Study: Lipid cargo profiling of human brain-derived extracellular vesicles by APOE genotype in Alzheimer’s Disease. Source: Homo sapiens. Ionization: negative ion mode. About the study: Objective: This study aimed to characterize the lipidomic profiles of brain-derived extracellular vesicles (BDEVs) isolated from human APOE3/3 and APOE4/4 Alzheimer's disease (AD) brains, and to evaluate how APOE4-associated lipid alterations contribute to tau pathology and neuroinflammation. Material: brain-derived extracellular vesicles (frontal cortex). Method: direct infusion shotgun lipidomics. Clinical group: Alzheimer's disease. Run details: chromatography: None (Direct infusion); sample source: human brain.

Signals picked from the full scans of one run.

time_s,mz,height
16,854.557,3.9e4
16,867.523,3.8e4
17,751.006,3.8e4
17,886.512,3.7e4
17,628.481,3.6e4
17,676.385,3.0e4
17,807.553,4.0e4
17,827.494,3.9e4
17,915.645,3.4e4
18,608.322,4.1e4
18,781.539,3.9e4
18,696.375,3.1e4
18,636.389,4.0e4
18,674.368,3.9e4
19,836.398,3.6e4
19,560.301,3.3e4
19,927.511,3.2e4
19,594.965,3.2e4
19,795.574,2.8e4
19,853.510,3.6e4
19,801.513,3.1e4
19,710.437,3.1e4
20,557.384,3.7e4
20,874.512,3.3e4
20,705.458,2.7e4
22,634.374,4.1e4
22,654.307,4.0e4
22,589.499,3.9e4
22,868.502,3.5e4
22,581.330,4.0e4
22,744.331,3.3e4
23,677.493,3.8e4
24,628.481,3.3e4
24,608.287,2.8e4
25,671.467,4.0e4
25,865.579,3.7e4
25,601.462,4.1e4
25,922.659,4.1e4
25,955.542,4.0e4
25,842.629,3.9e4
25,655.565,3.9e4
25,676.385,3.7e4
25,950.571,3.6e4
25,631.212,3.0e4
26,828.507,3.9e4
26,664.349,3.8e4
26,731.225,3.8e4
26,643.557,3.5e4
26,701.496,4.1e4
26,827.494,3.7e4
26,664.385,2.9e4
27,806.573,3.6e4
27,661.549,3.8e4
28,860.568,3.3e4
28,662.369,2.8e4
28,751.005,4.1e4
28,560.301,4.1e4
28,858.551,3.9e4
28,580.364,3.7e4
29,562.589,3.8e4
30,648.390,3.2e4
30,852.846,3.4e4
31,867.524,3.8e4
31,636.390,3.5e4
31,807.554,4.1e4
31,805.545,3.8e4
31,786.855,3.1e4
32,638.369,3.0e4
32,652.481,3.9e4
32,668.381,3.7e4
32,727.476,3.4e4
32,681.525,3.4e4
33,594.965,3.1e4
33,678.437,2.9e4
34,860.567,3.7e4
34,797.519,3.3e4
34,901.630,3.2e4
34,832.646,3.2e4
34,736.407,3.0e4
35,807.505,4.1e4
35,850.649,4.0e4
35,776.963,3.6e4
35,943.806,3.9e4
35,827.494,3.7e4
35,632.494,3.3e4
36,763.528,3.7e4
37,573.332,3.2e4
37,857.542,3.2e4
37,877.512,3.2e4
38,744.484,3.5e4
38,896.495,3.2e4
39,608.358,3.6e4
39,668.380,3.8e4
39,658.574,3.6e4
39,575.446,3.1e4
40,817.507,3.9e4
40,953.843,3.6e4
40,801.514,3.0e4
41,832.516,3.7e4
41,662.369,3.7e4
41,578.348,3.6e4
41,581.296,3.9e4
42,930.637,4.1e4
42,608.322,4.1e4
42,936.941,4.1e4
42,614.530,3.7e4
42,805.544,3.5e4
42,628.481,3.1e4
42,836.398,3.0e4
42,557.384,3.9e4
42,652.481,3.4e4
42,797.519,3.4e4
42,632.494,3.3e4
43,636.390,4.0e4
43,806.509,3.9e4
43,896.495,3.8e4
43,899.513,3.5e4
43,625.322,4.1e4
43,622.338,4.0e4
44,648.390,4.1e4
44,727.494,3.6e4
44,854.557,3.5e4
44,658.370,3.4e4
44,776.964,2.9e4
45,674.369,3.8e4
47,887.851,4.0e4
47,654.365,3.6e4
48,591.405,3.8e4
48,565.335,3.1e4
48,754.577,4.1e4
48,732.493,4.0e4
48,951.547,4.0e4
48,643.556,3.5e4
49,810.495,3.8e4
49,580.364,3.6e4
49,798.566,3.3e4
50,858.552,4.0e4
50,601.462,3.8e4
50,732.411,3.8e4
50,696.376,3.6e4
50,699.982,3.4e4
50,832.646,3.9e4
50,776.964,3.7e4
50,678.437,3.5e4
51,828.505,4.0e4
51,662.369,3.8e4
51,770.366,2.8e4
52,736.407,3.9e4
52,581.296,3.9e4
52,646.374,3.3e4
53,668.577,3.7e4
54,793.560,4.1e4
54,896.494,3.6e4
55,652.481,4.1e4
55,664.349,3.9e4
55,894.547,4.0e4
55,848.655,3.9e4
55,652.385,3.7e4
55,751.006,3.2e4
56,781.504,3.2e4
56,638.369,4.1e4
56,723.519,3.5e4
57,901.629,4.1e4
58,591.404,4.1e4
58,622.337,3.9e4
58,776.525,3.5e4
59,658.371,4.0e4
59,828.505,3.9e4
59,788.583,3.6e4
60,700.990,4.0e4
60,935.672,3.8e4
60,915.526,3.5e4
60,584.301,3.2e4
60,827.494,4.1e4
60,842.552,4.0e4
60,935.550,3.9e4
60,806.506,3.4e4
60,921.853,3.3e4
61,657.506,3.8e4
61,669.364,3.7e4
62,815.529,3.6e4
63,763.513,4.1e4
63,580.364,4.0e4
63,863.614,3.9e4
64,950.535,4.0e4
65,742.500,4.1e4
65,655.565,4.1e4
65,660.555,3.7e4
65,897.571,4.1e4
65,589.498,3.9e4
65,696.375,3.8e4
65,638.369,3.4e4
66,951.547,3.1e4
66,780.570,3.3e4
67,868.610,3.7e4
67,725.515,3.4e4
67,788.509,4.1e4
67,935.672,3.4e4
68,565.335,4.1e4
68,761.555,4.0e4
